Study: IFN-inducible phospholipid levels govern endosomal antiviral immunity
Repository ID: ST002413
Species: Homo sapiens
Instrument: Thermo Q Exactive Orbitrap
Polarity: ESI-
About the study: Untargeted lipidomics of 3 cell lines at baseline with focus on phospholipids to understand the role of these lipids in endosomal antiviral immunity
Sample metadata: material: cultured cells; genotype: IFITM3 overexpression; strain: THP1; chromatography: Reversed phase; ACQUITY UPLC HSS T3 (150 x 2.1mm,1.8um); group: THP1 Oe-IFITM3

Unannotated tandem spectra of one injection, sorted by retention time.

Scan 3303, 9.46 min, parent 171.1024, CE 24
59.0127 (10%) | 61.9870 (18%) | 92.0704 (9%) | 92.0754 (21%) | 125.8916 (17%) | 127.1119 (36%) | 134.8648 (12%) | 168.8358 (13%) | 169.0867 (10%) | 171.1019 (100%)

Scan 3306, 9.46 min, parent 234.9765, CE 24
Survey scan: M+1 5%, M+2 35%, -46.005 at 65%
50.9223 (3%) | 53.9450 (4%) | 59.0126 (100%) | 60.0158 (4%) | 66.9969 (4%) | 145.1138 (4%) | 191.9841 (10%) | 202.9384 (5%) | 233.1549 (6%)

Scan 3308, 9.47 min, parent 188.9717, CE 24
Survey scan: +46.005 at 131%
59.0125 (14%) | 61.9869 (37%) | 114.8604 (17%) | 159.0147 (20%) | 160.9761 (100%) | 188.9723 (21%)

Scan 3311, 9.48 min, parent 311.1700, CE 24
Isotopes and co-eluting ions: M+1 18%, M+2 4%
62.9920 (1%) | 92.0744 (1%) | 165.0405 (1%) | 183.0125 (1%) | 311.1696 (100%)

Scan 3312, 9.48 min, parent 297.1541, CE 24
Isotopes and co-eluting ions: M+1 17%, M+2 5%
63.0209 (2%) | 92.0739 (4%) | 181.9650 (2%) | 297.1536 (100%)

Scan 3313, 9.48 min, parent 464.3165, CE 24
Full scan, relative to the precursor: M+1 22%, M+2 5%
59.0124 (21%) | 61.9869 (11%) | 78.9577 (7%) | 140.0114 (13%) | 196.0379 (30%) | 255.2341 (4%) | 267.2707 (9%) | 301.6757 (3%) | 420.1894 (3%) | 464.3159 (100%)

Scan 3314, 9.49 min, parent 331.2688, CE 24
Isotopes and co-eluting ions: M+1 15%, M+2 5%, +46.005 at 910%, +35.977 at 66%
92.0720 (40%) | 92.0770 (40%) | 142.0143 (28%) | 172.1743 (26%) | 236.7681 (26%) | 251.0874 (27%) | 325.7269 (27%) | 331.2689 (100%)

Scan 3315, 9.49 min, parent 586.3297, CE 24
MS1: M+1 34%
56.3717 (8%) | 61.9871 (100%) | 64.5032 (8%) | 88.7899 (9%) | 115.2152 (9%) | 135.7760 (9%) | 150.5261 (10%) | 255.2339 (39%)

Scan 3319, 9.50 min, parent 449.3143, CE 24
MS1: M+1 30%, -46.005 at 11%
72.1327 (88%) | 77.2362 (99%) | 95.9017 (96%) | 186.1084 (90%) | 212.8056 (100%) | 309.6476 (96%)

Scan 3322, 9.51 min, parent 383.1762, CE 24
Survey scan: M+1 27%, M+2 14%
59.0125 (100%) | 61.9871 (16%) | 89.9201 (14%) | 127.0392 (16%) | 296.2610 (17%) | 297.1539 (36%) | 319.3227 (21%) | 323.1554 (34%) | 381.1752 (26%) | 383.1803 (19%)

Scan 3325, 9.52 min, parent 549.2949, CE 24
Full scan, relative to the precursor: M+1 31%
61.9869 (39%) | 137.1184 (24%) | 151.0887 (18%) | 192.0803 (17%) | 196.0373 (24%) | 226.7977 (18%) | 331.2826 (21%) | 464.3178 (100%) | 465.3177 (36%) | 549.2977 (22%)

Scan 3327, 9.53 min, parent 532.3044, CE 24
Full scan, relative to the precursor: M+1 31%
61.9869 (29%) | 92.0760 (24%) | 464.3177 (100%) | 465.3163 (33%)

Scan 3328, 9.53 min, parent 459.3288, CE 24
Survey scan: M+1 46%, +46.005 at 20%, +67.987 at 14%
68.3475 (20%) | 68.7965 (24%) | 90.7188 (28%) | 92.0716 (30%) | 92.0766 (36%) | 120.4845 (22%) | 131.2460 (26%) | 459.3269 (100%)

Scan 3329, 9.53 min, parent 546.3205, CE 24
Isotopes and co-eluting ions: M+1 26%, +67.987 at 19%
61.9869 (83%) | 92.0746 (49%) | 99.9881 (22%) | 196.0389 (33%) | 305.9390 (27%) | 437.7562 (38%) | 464.3141 (100%) | 465.3114 (35%) | 475.3470 (28%) | 543.7806 (28%)

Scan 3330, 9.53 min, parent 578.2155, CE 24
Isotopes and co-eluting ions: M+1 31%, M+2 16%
61.9871 (100%) | 165.8572 (17%) | 174.9637 (17%) | 202.2342 (17%) | 252.2303 (17%) | 397.6955 (21%) | 498.0563 (19%)

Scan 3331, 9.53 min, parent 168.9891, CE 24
61.9870 (100%) | 61.9895 (16%) | 83.0237 (88%) | 101.1280 (15%) | 109.0402 (15%) | 125.0958 (24%) | 168.9892 (51%)

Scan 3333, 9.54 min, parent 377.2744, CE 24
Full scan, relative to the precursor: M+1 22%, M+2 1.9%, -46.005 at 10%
66.0757 (35%) | 92.0738 (100%) | 93.9615 (39%) | 109.9757 (41%) | 245.7598 (46%) | 339.6975 (39%) | 357.4286 (41%)

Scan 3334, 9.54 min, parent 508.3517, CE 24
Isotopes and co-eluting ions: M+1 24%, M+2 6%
50.0805 (10%) | 59.0124 (39%) | 60.0090 (11%) | 61.9870 (100%) | 344.7348 (14%) | 433.6928 (14%) | 439.1406 (13%)

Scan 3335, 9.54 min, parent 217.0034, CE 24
59.0125 (100%) | 61.9869 (71%) | 170.8871 (40%) | 171.8849 (93%) | 174.8009 (18%) | 174.9918 (52%) | 178.8173 (16%) | 186.1133 (19%) | 215.0096 (35%) | 217.0033 (46%)

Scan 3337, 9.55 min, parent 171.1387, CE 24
61.9870 (18%) | 125.8914 (32%) | 127.1118 (32%) | 134.8641 (17%) | 153.0898 (10%) | 154.9466 (20%) | 168.8356 (12%) | 168.9878 (11%) | 169.0870 (10%) | 171.1385 (100%)

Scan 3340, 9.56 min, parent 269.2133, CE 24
55.0280 (13%) | 59.0126 (93%) | 115.0965 (17%) | 150.9483 (15%) | 238.2964 (15%) | 267.2340 (33%) | 269.2142 (100%)

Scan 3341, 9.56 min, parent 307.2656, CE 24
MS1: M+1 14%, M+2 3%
61.9870 (10%) | 135.9151 (6%) | 139.8329 (6%) | 193.1380 (6%) | 198.0480 (5%) | 307.2655 (100%)

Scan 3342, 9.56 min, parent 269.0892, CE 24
50.0012 (14%) | 59.0125 (100%) | 75.9161 (21%) | 79.0381 (18%) | 267.2332 (54%)

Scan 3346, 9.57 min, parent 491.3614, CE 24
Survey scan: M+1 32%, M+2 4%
55.5989 (94%) | 64.3819 (82%) | 102.2458 (92%) | 102.5848 (78%) | 102.5921 (83%) | 111.0978 (85%) | 315.5319 (100%) | 462.6476 (88%)

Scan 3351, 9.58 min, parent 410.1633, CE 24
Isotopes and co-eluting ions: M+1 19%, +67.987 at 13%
59.0839 (16%) | 61.9870 (36%) | 78.9039 (18%) | 83.0745 (19%) | 89.9350 (23%) | 90.0903 (18%) | 233.0699 (24%) | 325.1859 (100%) | 326.1896 (28%) | 391.2364 (36%)

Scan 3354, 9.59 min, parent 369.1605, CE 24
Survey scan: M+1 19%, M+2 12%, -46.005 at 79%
53.4502 (46%) | 54.9520 (44%) | 58.1865 (48%) | 60.4801 (45%) | 73.4398 (45%) | 126.4343 (51%) | 311.1691 (100%)

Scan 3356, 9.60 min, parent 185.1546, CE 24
59.0124 (16%) | 61.9869 (20%) | 115.9198 (38%) | 116.9283 (17%) | 141.0913 (19%) | 142.9259 (15%) | 164.9674 (13%) | 171.8201 (13%) | 185.1542 (100%)

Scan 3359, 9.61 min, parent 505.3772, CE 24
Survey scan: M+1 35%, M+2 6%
52.8933 (5%) | 59.0125 (100%) | 61.9868 (9%) | 70.9840 (6%)

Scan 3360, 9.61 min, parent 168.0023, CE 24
61.9871 (61%) | 68.9944 (12%) | 83.0238 (100%) | 92.0747 (13%) | 125.0960 (21%) | 132.8670 (18%) | 132.8773 (11%) | 142.1625 (11%)

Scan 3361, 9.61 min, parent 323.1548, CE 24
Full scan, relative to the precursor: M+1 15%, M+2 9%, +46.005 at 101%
61.9868 (39%) | 191.0572 (46%) | 221.0372 (43%) | 255.2336 (87%) | 281.2179 (43%) | 313.0356 (40%) | 323.1560 (100%)

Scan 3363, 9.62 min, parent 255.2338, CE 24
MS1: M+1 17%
253.2181 (1%) | 255.2335 (100%)

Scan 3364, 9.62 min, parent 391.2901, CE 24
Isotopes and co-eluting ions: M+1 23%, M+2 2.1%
59.0125 (100%) | 60.0158 (3%) | 331.2695 (3%)

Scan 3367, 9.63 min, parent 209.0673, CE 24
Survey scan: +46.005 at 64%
61.9870 (68%) | 76.9688 (44%) | 90.9220 (26%) | 160.1905 (25%) | 191.0571 (32%) | 207.0123 (36%) | 209.0670 (100%)

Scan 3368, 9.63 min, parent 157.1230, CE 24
57.9743 (6%) | 59.0125 (5%) | 89.0229 (4%) | 98.9379 (6%) | 100.9324 (31%) | 113.0964 (4%) | 113.9251 (22%) | 115.9197 (100%) | 116.9271 (4%) | 157.1227 (53%)

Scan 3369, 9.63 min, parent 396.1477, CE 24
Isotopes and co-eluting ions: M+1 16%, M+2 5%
59.0125 (19%) | 61.9871 (85%) | 194.9857 (15%) | 311.1697 (100%) | 323.1169 (16%)

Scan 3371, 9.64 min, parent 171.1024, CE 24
59.0122 (16%) | 61.9870 (25%) | 83.0241 (11%) | 89.0232 (18%) | 125.8914 (21%) | 127.0751 (17%) | 127.1120 (21%) | 168.8356 (19%) | 169.0866 (14%) | 171.1021 (100%)

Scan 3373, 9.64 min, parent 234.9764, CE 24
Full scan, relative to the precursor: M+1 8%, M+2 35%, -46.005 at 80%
59.0126 (100%) | 61.0641 (4%) | 61.9871 (4%) | 191.2270 (5%) | 234.9777 (6%)

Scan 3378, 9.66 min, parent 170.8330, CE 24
61.9870 (33%) | 89.0233 (14%) | 125.0959 (15%) | 125.8913 (32%) | 127.1120 (32%) | 168.8356 (23%) | 168.9886 (26%) | 169.0871 (12%) | 169.1228 (16%) | 170.8327 (100%)

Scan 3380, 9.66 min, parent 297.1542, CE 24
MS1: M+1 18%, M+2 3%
92.0762 (2%) | 95.9163 (2%) | 297.1538 (100%)

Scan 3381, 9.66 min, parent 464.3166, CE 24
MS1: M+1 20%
59.0125 (100%) | 61.9871 (69%) | 116.9095 (11%) | 196.0380 (21%) | 234.0233 (12%) | 255.2357 (12%) | 294.8419 (12%) | 322.8509 (12%) | 446.5370 (12%) | 464.3159 (77%)

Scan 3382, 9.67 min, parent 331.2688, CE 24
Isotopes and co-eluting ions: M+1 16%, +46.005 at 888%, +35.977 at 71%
63.0890 (14%) | 76.9110 (17%) | 92.0731 (23%) | 331.2672 (100%)

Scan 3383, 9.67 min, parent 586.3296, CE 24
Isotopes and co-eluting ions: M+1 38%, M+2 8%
61.9871 (100%) | 63.9285 (10%) | 104.9942 (9%) | 109.8876 (9%) | 255.2329 (30%) | 296.3264 (10%) | 348.2476 (11%) | 524.7091 (9%)

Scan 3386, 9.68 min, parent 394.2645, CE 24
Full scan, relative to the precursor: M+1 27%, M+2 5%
59.0125 (100%) | 61.9869 (41%) | 92.0731 (17%) | 112.8657 (9%) | 177.1329 (8%) | 220.9026 (8%) | 311.1698 (31%) | 319.8794 (8%) | 325.1865 (25%) | 326.1891 (11%)

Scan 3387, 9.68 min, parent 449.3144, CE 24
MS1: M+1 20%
82.0627 (35%) | 92.0716 (87%) | 92.0771 (100%) | 349.9914 (52%) | 350.0417 (49%)

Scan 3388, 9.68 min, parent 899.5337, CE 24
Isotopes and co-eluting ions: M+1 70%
105.9519 (34%) | 138.8412 (33%) | 143.1173 (32%) | 171.0047 (38%) | 283.2642 (39%) | 340.0914 (38%) | 647.4316 (46%) | 899.5258 (100%)

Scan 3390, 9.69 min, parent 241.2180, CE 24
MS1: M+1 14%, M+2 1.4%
59.0126 (4%) | 61.9870 (12%) | 69.9971 (3%) | 92.0740 (4%) | 239.1656 (4%) | 239.2024 (5%) | 241.2177 (100%)

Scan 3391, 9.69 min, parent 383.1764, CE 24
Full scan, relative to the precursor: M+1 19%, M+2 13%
59.0125 (100%) | 64.8817 (17%) | 68.9777 (13%) | 84.9922 (13%) | 152.8875 (15%) | 230.9617 (14%) | 287.9052 (16%) | 297.1530 (30%) | 323.1554 (35%) | 324.1567 (23%)

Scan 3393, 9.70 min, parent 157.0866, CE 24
57.9742 (8%) | 59.0124 (6%) | 89.0232 (4%) | 98.9380 (8%) | 100.9325 (29%) | 113.0959 (6%) | 113.9252 (25%) | 115.9196 (100%) | 116.9276 (4%) | 157.0868 (13%)

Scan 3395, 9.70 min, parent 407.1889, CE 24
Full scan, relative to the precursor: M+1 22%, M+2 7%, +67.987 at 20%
52.9100 (23%) | 61.9870 (29%) | 325.1850 (100%) | 339.2013 (58%)

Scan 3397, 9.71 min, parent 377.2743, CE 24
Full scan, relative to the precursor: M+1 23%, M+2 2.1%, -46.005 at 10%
58.9896 (54%) | 79.0784 (65%) | 92.0761 (100%) | 272.1714 (90%)

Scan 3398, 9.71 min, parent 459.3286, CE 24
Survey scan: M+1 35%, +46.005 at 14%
92.0750 (38%) | 162.8342 (12%) | 191.0201 (13%) | 248.2340 (16%) | 459.3282 (100%)

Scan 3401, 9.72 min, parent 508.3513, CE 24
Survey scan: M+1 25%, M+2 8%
59.0124 (51%) | 61.9870 (100%) | 134.8956 (13%) | 251.1655 (13%) | 421.3234 (13%) | 447.8610 (16%)

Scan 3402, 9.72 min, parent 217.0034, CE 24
59.0124 (49%) | 61.9869 (44%) | 92.0746 (20%) | 170.8868 (21%) | 171.8851 (100%) | 174.9921 (39%) | 184.7996 (13%) | 215.0105 (25%) | 215.0508 (15%) | 217.0034 (26%)

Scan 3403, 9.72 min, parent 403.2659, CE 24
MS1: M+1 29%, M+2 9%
61.9869 (11%) | 64.0545 (6%) | 92.0761 (11%) | 263.9538 (8%) | 269.0341 (9%) | 403.2654 (100%)

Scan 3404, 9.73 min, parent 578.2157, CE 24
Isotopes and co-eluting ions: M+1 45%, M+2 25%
54.9863 (12%) | 61.9870 (100%) | 63.9873 (13%) | 140.8665 (14%) | 163.9228 (14%) | 212.0752 (14%) | 416.0012 (15%)

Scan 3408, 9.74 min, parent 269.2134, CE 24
59.0125 (94%) | 114.0256 (12%) | 232.2339 (16%) | 261.1435 (15%) | 267.2346 (39%) | 269.2143 (100%)

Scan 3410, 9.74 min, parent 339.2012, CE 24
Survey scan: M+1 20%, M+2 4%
61.9869 (2%) | 170.0749 (1%) | 183.0117 (2%) | 204.8866 (1%) | 272.7848 (1%) | 339.2007 (100%)

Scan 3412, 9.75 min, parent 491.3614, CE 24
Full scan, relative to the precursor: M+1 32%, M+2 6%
80.9366 (60%) | 92.0751 (100%) | 295.8931 (73%) | 333.0571 (69%) | 337.0547 (83%)

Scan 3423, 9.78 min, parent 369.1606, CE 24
61.9871 (34%) | 69.0327 (28%) | 83.0487 (100%) | 92.0740 (63%) | 231.2776 (38%) | 311.1680 (48%) | 323.8882 (33%) | 339.3576 (32%)

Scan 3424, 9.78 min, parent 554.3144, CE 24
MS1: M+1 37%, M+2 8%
61.9870 (100%) | 116.9281 (10%) | 130.0283 (9%) | 135.0296 (9%) | 142.8254 (9%)

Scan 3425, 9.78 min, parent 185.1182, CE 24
54.9710 (13%) | 59.0125 (22%) | 61.9871 (31%) | 115.9195 (28%) | 185.1176 (100%)

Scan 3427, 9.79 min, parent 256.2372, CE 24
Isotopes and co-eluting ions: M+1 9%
92.0740 (4%) | 256.2368 (100%)

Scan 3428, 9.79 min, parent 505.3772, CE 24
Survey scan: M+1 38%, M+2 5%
59.0125 (100%) | 61.9871 (6%) | 92.0760 (11%) | 193.9765 (6%) | 205.9435 (9%) | 254.8859 (6%) | 445.3561 (9%)

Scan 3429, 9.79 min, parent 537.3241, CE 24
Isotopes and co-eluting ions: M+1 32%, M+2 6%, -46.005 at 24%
61.9870 (100%) | 80.9337 (21%) | 210.9479 (27%) | 328.0304 (26%) | 348.3636 (24%) | 459.3246 (60%)

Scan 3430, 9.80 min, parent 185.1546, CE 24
59.0126 (11%) | 61.9870 (22%) | 83.0386 (10%) | 100.9324 (14%) | 115.9196 (33%) | 116.9278 (15%) | 141.1271 (14%) | 174.8383 (11%) | 183.1387 (20%) | 185.1542 (100%)

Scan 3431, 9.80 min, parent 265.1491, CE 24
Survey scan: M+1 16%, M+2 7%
59.2419 (18%) | 59.5539 (20%) | 61.9870 (35%) | 71.8223 (19%) | 95.9475 (20%) | 156.4131 (22%) | 265.1475 (100%)

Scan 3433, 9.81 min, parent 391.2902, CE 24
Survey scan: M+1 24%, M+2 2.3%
59.0125 (100%) | 60.0157 (1%) | 154.7936 (1%) | 162.4579 (1%) | 243.0994 (1%)

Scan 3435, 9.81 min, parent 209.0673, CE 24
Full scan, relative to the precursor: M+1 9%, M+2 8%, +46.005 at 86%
61.9870 (82%) | 70.0129 (18%) | 76.9686 (39%) | 92.0747 (23%) | 119.9617 (46%) | 177.8590 (31%) | 209.0668 (100%)

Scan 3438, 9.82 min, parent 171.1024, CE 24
57.0186 (8%) | 61.9869 (25%) | 73.0278 (10%) | 89.0229 (11%) | 104.9841 (10%) | 125.8915 (29%) | 127.1117 (37%) | 134.8643 (11%) | 168.8363 (22%) | 171.1021 (100%)

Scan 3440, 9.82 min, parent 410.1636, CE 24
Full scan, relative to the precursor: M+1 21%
127.1177 (22%) | 127.9294 (18%) | 129.0694 (15%) | 194.8672 (18%) | 323.7209 (20%) | 325.1849 (100%) | 326.1861 (29%)

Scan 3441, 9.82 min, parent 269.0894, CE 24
59.0125 (100%) | 91.1177 (18%) | 103.9415 (18%) | 107.0938 (15%) | 123.0444 (15%) | 143.1252 (17%) | 237.1148 (19%) | 267.2337 (38%)

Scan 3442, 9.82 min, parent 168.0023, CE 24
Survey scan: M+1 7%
61.9870 (90%) | 83.0238 (100%) | 132.8674 (14%) | 138.1304 (12%)

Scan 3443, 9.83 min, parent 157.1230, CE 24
57.9742 (7%) | 59.0124 (5%) | 89.0230 (6%) | 98.9378 (6%) | 99.9248 (3%) | 100.9325 (31%) | 113.0956 (4%) | 113.9252 (21%) | 115.9196 (100%) | 157.1228 (46%)

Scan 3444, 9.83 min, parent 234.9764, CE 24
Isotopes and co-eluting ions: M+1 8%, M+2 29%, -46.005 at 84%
59.0125 (100%) | 61.9869 (6%) | 72.9319 (4%) | 191.9837 (6%) | 207.9537 (5%)

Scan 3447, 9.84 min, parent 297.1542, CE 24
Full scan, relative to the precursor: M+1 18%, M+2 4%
61.9869 (4%) | 116.0955 (2%) | 264.9004 (2%) | 281.0156 (2%) | 288.7284 (3%) | 295.2643 (6%) | 297.1534 (100%)

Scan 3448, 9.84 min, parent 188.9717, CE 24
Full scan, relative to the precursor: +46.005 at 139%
59.0124 (13%) | 61.9869 (15%) | 121.0286 (16%) | 143.8680 (12%) | 144.8662 (8%) | 146.9606 (8%) | 159.0145 (12%) | 160.9761 (100%) | 161.0126 (9%) | 188.9713 (13%)

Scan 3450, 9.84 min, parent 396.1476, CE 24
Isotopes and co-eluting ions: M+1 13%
59.0123 (19%) | 61.9870 (89%) | 88.9129 (14%) | 311.1696 (100%) | 312.1735 (26%)

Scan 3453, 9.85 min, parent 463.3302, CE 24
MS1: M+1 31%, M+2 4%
59.0125 (100%) | 61.9870 (44%) | 92.0730 (21%) | 112.1099 (8%) | 152.9954 (10%) | 180.0892 (9%) | 184.0752 (9%) | 280.0367 (10%) | 323.1281 (11%)

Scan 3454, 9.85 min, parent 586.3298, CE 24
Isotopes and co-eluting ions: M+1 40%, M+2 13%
59.8956 (7%) | 61.9870 (100%) | 92.0210 (9%) | 92.0756 (14%) | 123.0042 (10%) | 255.2345 (38%) | 372.1255 (10%) | 475.2461 (9%) | 541.8987 (11%)

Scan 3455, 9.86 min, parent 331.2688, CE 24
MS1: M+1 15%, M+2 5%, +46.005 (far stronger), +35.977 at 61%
79.0793 (18%) | 92.0727 (19%) | 112.9840 (17%) | 168.0384 (16%) | 331.2671 (100%)

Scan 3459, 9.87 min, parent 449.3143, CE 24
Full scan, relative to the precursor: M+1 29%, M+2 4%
50.9636 (29%) | 54.9777 (30%) | 61.9871 (36%) | 75.0331 (29%) | 92.0744 (100%) | 95.8914 (35%) | 187.2309 (41%) | 315.3686 (36%)

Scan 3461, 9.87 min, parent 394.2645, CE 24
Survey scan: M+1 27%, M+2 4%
59.0125 (100%) | 60.0159 (7%) | 61.9870 (51%) | 84.0380 (7%) | 92.0777 (7%) | 151.0906 (8%) | 311.1697 (33%) | 325.1848 (31%)

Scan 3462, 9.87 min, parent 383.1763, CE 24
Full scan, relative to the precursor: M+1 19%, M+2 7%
56.0150 (8%) | 59.0125 (100%) | 86.8746 (12%) | 161.8173 (12%) | 297.1538 (32%) | 323.1529 (20%) | 325.1854 (15%)

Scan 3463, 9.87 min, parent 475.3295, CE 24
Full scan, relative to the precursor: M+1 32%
61.9868 (100%) | 87.0696 (59%) | 92.0727 (83%) | 194.0814 (59%) | 223.2264 (71%) | 248.2610 (72%) | 375.1147 (68%) | 460.3028 (74%) | 473.2974 (76%) | 475.3262 (69%)

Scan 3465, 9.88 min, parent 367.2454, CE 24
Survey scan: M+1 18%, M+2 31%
50.0715 (70%) | 54.9625 (67%) | 61.9869 (100%) | 171.8343 (85%) | 267.9863 (90%)

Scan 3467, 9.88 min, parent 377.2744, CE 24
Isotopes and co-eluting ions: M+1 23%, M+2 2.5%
61.0349 (81%) | 77.0133 (91%) | 92.0727 (97%) | 154.8699 (100%) | 260.2671 (94%)

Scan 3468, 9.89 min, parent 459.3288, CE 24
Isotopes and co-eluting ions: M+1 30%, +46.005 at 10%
57.9746 (13%) | 61.9870 (16%) | 92.0739 (22%) | 105.9324 (13%) | 459.3274 (100%)

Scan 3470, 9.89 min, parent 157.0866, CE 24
57.9742 (5%) | 59.0124 (6%) | 89.0229 (4%) | 98.9379 (8%) | 100.9324 (26%) | 113.0963 (5%) | 113.9253 (21%) | 115.9197 (100%) | 116.9276 (5%) | 157.0866 (14%)

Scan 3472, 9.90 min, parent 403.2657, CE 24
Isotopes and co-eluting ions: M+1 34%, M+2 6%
61.9870 (10%) | 92.0755 (31%) | 138.1017 (9%) | 152.0887 (9%) | 243.0980 (10%) | 403.2652 (100%)

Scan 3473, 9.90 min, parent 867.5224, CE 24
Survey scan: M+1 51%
61.9870 (55%) | 92.0754 (100%) | 111.9143 (67%) | 124.0893 (56%) | 179.8024 (64%) | 190.8542 (61%) | 323.3423 (73%) | 329.2491 (75%) | 574.1254 (72%)

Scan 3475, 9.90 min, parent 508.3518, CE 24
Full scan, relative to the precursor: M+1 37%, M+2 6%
59.0124 (44%) | 61.9871 (100%) | 69.0823 (11%) | 96.8937 (12%) | 123.0183 (11%) | 294.0405 (14%) | 300.3488 (12%) | 339.3042 (13%) | 391.4552 (13%)

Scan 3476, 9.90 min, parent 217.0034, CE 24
59.0125 (63%) | 61.9870 (55%) | 95.9820 (9%) | 170.8862 (17%) | 171.8848 (100%) | 174.9921 (39%) | 199.8490 (12%) | 215.0097 (28%) | 217.0031 (30%)

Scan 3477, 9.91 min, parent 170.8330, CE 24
61.9870 (31%) | 89.0231 (20%) | 92.0734 (15%) | 125.8919 (24%) | 127.1120 (34%) | 134.8645 (21%) | 168.8358 (32%) | 169.0860 (10%) | 170.8328 (100%)

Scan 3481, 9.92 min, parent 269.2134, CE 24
59.0125 (72%) | 92.0748 (39%) | 95.0513 (13%) | 158.9191 (13%) | 267.2324 (15%) | 269.2137 (100%)

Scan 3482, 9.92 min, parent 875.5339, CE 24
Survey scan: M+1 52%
92.0773 (49%) | 139.1723 (29%) | 456.3608 (30%) | 489.8853 (30%) | 581.3156 (30%) | 875.5272 (100%)

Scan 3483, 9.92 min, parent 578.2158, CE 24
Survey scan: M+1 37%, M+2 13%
61.9869 (100%) | 92.0745 (42%) | 99.0900 (17%) | 122.9320 (16%) | 132.8304 (19%) | 136.1790 (17%) | 175.8396 (21%) | 262.1572 (21%) | 287.8301 (20%) | 413.8274 (21%)

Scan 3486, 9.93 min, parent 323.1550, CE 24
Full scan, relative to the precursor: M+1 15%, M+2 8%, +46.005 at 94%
53.0101 (24%) | 53.0404 (21%) | 255.2337 (73%) | 323.1573 (100%)

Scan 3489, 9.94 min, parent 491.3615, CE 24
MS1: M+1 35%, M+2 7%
59.0125 (71%) | 61.9870 (100%) | 223.7740 (45%) | 264.8640 (47%) | 392.7216 (50%) | 482.3792 (55%)

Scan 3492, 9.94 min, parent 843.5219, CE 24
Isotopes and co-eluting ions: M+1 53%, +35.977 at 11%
83.0237 (19%) | 269.7876 (16%) | 283.2421 (28%) | 305.2500 (100%) | 327.2345 (51%) | 349.3589 (17%) | 378.1412 (17%) | 667.0200 (16%) | 769.2180 (19%)

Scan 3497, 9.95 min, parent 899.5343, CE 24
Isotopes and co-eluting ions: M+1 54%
72.9838 (14%) | 115.1247 (17%) | 241.0125 (34%) | 283.2659 (17%) | 317.2129 (18%) | 391.0726 (17%) | 599.3082 (15%) | 630.2327 (15%) | 681.6946 (17%) | 899.5382 (100%)

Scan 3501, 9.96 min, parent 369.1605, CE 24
61.9870 (20%) | 83.0490 (100%) | 111.0846 (17%) | 311.1703 (32%) | 316.0987 (17%)

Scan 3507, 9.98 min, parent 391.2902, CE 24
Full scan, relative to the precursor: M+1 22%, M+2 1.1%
59.0125 (100%) | 60.0158 (2%) | 92.0741 (2%) | 159.0348 (1%) | 298.7157 (1%) | 331.2669 (2%)

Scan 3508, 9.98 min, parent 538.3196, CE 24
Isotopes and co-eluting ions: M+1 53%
54.0714 (10%) | 61.9870 (100%) | 79.0896 (11%) | 79.1095 (11%) | 92.0735 (19%) | 111.0290 (13%) | 147.0890 (11%) | 290.1032 (12%) | 432.4708 (12%) | 512.1939 (18%)

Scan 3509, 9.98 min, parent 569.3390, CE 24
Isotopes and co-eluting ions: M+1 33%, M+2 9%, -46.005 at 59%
327.7814 (23%) | 373.2322 (24%) | 391.2356 (100%) | 392.2391 (44%)

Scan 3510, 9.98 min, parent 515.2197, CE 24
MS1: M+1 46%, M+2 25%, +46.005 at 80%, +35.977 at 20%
61.9870 (29%) | 95.0461 (20%) | 121.9935 (27%) | 138.0766 (22%) | 249.9474 (23%) | 383.1200 (100%)

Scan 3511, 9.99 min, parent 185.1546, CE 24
55.9046 (8%) | 59.0125 (15%) | 61.9870 (21%) | 92.0741 (13%) | 115.9195 (28%) | 141.0911 (12%) | 185.1540 (100%)

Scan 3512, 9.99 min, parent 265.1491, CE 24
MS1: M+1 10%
51.9841 (16%) | 61.9869 (23%) | 96.9588 (21%) | 99.9515 (18%) | 109.8470 (21%) | 171.1611 (21%) | 230.9526 (23%) | 238.8260 (25%) | 265.1500 (100%)

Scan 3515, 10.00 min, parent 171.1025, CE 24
59.0124 (8%) | 61.9869 (25%) | 89.0233 (17%) | 125.0962 (10%) | 125.8917 (21%) | 127.1119 (28%) | 153.0921 (13%) | 168.8358 (18%) | 168.9894 (11%) | 171.1021 (100%)

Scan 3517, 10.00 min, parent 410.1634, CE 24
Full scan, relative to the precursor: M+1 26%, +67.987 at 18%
61.9870 (19%) | 105.1229 (13%) | 146.1791 (13%) | 147.9693 (12%) | 197.2398 (12%) | 325.1846 (100%) | 326.1882 (28%)

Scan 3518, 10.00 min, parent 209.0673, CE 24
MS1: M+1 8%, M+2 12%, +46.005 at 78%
61.9869 (82%) | 76.9686 (42%) | 119.9613 (33%) | 163.9521 (28%) | 180.9422 (21%) | 191.0559 (26%) | 209.0666 (100%)

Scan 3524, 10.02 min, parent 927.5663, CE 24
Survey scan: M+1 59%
211.2107 (31%) | 241.0127 (29%) | 430.3392 (29%) | 537.0618 (30%) | 631.4224 (29%) | 927.5555 (100%)

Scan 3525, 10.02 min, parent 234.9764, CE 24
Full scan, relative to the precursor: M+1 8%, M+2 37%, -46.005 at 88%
59.0125 (100%) | 61.9870 (4%) | 194.2381 (4%) | 207.9529 (4%) | 208.9867 (4%)

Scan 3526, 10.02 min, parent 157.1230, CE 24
57.9742 (3%) | 59.0123 (6%) | 89.0230 (6%) | 98.9380 (7%) | 100.9324 (31%) | 113.0962 (4%) | 113.9251 (23%) | 115.9196 (100%) | 116.9278 (4%) | 157.1227 (43%)

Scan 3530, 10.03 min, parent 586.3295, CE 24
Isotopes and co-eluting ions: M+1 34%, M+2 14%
59.9440 (6%) | 61.9870 (100%) | 92.0746 (9%) | 146.9667 (8%) | 168.0943 (7%) | 223.1496 (8%) | 255.2335 (22%) | 363.8388 (7%) | 512.6773 (9%) | 519.0742 (8%)

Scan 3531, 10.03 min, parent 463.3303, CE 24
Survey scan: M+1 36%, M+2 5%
59.0125 (100%) | 60.9630 (8%) | 61.9869 (40%) | 92.0736 (12%) | 115.1367 (10%) | 131.9579 (10%) | 440.7578 (10%)

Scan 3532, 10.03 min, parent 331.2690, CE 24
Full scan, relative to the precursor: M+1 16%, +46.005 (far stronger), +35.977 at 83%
67.0411 (12%) | 149.0222 (16%) | 197.9947 (15%) | 319.0196 (15%) | 331.2688 (100%)

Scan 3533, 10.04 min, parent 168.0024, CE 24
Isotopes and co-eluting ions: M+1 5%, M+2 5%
59.0126 (12%) | 61.9872 (95%) | 65.9976 (13%) | 68.9944 (18%) | 83.0239 (100%) | 92.0711 (14%)

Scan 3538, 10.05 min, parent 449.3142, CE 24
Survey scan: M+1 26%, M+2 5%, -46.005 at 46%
50.0095 (39%) | 51.0495 (37%) | 57.9334 (45%) | 61.9869 (64%) | 73.9574 (51%) | 92.0734 (100%) | 130.0570 (54%) | 142.0493 (64%) | 202.9740 (63%) | 379.0812 (80%)
